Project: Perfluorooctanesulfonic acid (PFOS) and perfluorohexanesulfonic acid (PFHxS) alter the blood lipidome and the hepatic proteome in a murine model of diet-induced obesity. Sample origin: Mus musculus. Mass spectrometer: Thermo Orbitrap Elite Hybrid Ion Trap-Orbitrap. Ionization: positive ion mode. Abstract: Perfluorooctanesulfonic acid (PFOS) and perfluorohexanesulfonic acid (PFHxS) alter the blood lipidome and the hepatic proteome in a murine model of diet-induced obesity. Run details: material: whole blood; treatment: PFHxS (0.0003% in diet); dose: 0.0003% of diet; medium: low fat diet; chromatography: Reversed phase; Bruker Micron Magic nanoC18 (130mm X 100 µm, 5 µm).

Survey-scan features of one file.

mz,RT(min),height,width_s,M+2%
800.758,9.53,6.4e2,10,-
1008.793,9.56,8.1e2,28,-
1053.775,9.56,7.2e2,62,-
754.805,9.58,8.2e2,45,-
430.888,9.63,4.6e3,15,-
618.830,9.72,6.4e2,78,-
815.214,9.84,7.4e2,76,-
452.870,9.89,1.8e3,14,-
454.867,9.89,1.3e3,35,-
450.873,9.89,7.5e2,48,-
456.864,9.89,6.1e2,32,-
393.298,9.93,4.2e3,47,-
670.151,10.00,6.5e2,17,-
432.885,10.02,3.4e3,22,-
359.064,10.05,7.5e2,33,-
419.316,10.07,7.0e2,25,-
392.288,10.14,1.2e3,30,-
492.052,10.14,6.6e2,83,-
597.152,10.17,7.3e2,12,-
597.133,10.17,7.0e2,34,-
527.069,10.19,1.4e3,152,-
743.193,10.19,6.4e2,38,-
374.102,10.26,6.1e2,13,-
395.080,10.29,7.1e2,27,-
657.823,10.31,7.5e2,35,-
449.121,10.31,6.0e2,9,-
617.137,10.34,7.4e2,51,-
523.114,10.36,6.2e2,44,-
522.113,10.39,1.0e3,66,-
395.062,10.39,7.6e2,32,-
760.220,10.39,7.1e2,65,-
544.118,10.39,6.9e2,44,-
356.073,10.41,2.6e3,351,-
687.201,10.56,1.1e3,53,-
373.105,10.56,1.0e3,38,-
447.123,10.58,2.6e3,356,-
670.174,10.58,6.5e2,20,-
624.236,10.62,1.0e3,77,-
689.158,10.65,8.5e2,107,-
394.301,10.67,9.8e2,24,-
602.088,10.71,6.7e2,59,-
476.199,10.73,6.6e2,45,-
529.073,10.97,6.9e2,15,-
449.120,11.00,8.2e2,91,-
430.888,11.09,5.1e3,50,-
428.891,11.09,2.5e3,31,-
452.870,11.09,1.8e3,18,-
454.867,11.09,1.5e3,32,-
456.864,11.12,7.3e2,43,-
354.057,11.27,1.6e3,52,-
394.083,11.30,2.2e3,60,-
371.316,11.34,1.6e3,58,-
450.873,11.34,1.2e3,32,-
395.084,11.34,1.2e3,31,-
521.118,11.34,6.3e2,80,-
352.055,11.40,1.7e3,54,-
353.057,11.43,1.8e3,55,-
601.087,11.43,1.4e3,81,-
653.143,11.43,6.2e2,43,-
507.101,11.45,9.3e2,85,-
654.125,11.45,8.4e2,38,-
759.222,11.49,1.1e3,98,-
481.154,11.49,6.3e2,47,-
358.071,11.54,6.6e2,35,-
394.301,11.56,1.1e3,33,-
582.103,11.56,7.8e2,97,-
544.118,11.59,6.3e2,37,-
476.199,11.64,6.3e2,36,-
617.137,11.64,6.2e2,50,-
743.193,11.69,6.9e2,51,-
917.799,11.69,6.8e2,46,-
456.864,11.69,6.5e2,26,-
433.090,11.74,6.0e2,13,-
369.122,11.76,9.3e2,7,-
359.064,11.78,6.8e2,38,-
418.995,11.81,1.0e3,88,-
815.214,11.83,6.6e2,55,-
580.124,11.88,7.4e2,37,-
543.117,11.90,1.8e3,232,-
758.222,11.90,1.5e3,267,-
670.175,11.90,7.4e2,43,-
441.298,11.93,1.3e3,84,-
431.092,11.95,1.3e3,97,-
736.843,12.00,6.4e2,40,-
432.885,12.03,4.4e3,21,-
507.083,12.03,1.5e3,232,-
550.217,12.03,9.0e2,58,-
470.098,12.06,1.2e3,144,-
602.088,12.06,8.7e2,29,-
469.329,12.06,6.4e2,44,-
372.018,12.06,6.0e2,37,-
360.032,12.10,7.1e2,47,-
483.076,12.17,7.5e2,98,-
370.021,12.19,1.4e3,44,-
1110.788,12.19,6.2e2,16,-
371.023,12.21,1.7e3,34,-
614.179,12.21,9.2e2,90,-
372.023,12.28,1.1e3,48,-
492.052,12.32,7.5e2,34,-
373.020,12.37,6.6e2,44,-
